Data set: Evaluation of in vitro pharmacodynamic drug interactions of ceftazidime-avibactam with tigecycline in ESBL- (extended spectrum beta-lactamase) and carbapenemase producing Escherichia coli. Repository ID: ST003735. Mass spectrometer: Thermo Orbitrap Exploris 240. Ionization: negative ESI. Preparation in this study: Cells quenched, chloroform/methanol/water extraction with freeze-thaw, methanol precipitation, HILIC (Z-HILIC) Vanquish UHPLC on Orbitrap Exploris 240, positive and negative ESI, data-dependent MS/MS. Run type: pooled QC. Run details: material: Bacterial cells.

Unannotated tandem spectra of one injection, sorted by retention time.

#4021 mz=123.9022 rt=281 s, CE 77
peak_mz    RA
43.0065    8
54.6173    8
81.1759    8
93.2991    9
94.0297    8
123.9021   100

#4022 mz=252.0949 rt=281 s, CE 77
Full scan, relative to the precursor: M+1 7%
peak_mz    RA
66.0515    15
153.0658   46
170.0916   100
197.2214   14

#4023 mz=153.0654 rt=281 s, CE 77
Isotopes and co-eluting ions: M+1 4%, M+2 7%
peak_mz    RA
49.9381    100
133.7057   95

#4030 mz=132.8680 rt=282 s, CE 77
peak_mz    RA
51.6857    2
132.8680   100

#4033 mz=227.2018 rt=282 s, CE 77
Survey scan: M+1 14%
peak_mz    RA
193.5653   14
227.2022   100

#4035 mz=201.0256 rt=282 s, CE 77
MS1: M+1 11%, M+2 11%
peak_mz    RA
59.0139    100
157.0363   5
201.0266   9

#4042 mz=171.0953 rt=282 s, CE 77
peak_mz    RA
65.9782    35
74.1053    32
154.0685   100

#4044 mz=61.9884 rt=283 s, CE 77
peak_mz    RA
45.9935    6
61.9884    100

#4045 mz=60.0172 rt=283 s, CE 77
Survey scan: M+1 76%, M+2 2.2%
peak_mz    RA
59.0140    1
60.0172    100

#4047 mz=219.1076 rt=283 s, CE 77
peak_mz    RA
64.6423    12
66.1861    12
137.1045   100
154.8886   11

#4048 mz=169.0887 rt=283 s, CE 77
peak_mz    RA
46.9227    48
72.0092    92
76.1065    58
152.0625   100
169.0890   64

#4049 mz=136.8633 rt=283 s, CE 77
peak_mz    RA
90.0958    12
103.9578   5
136.8630   100
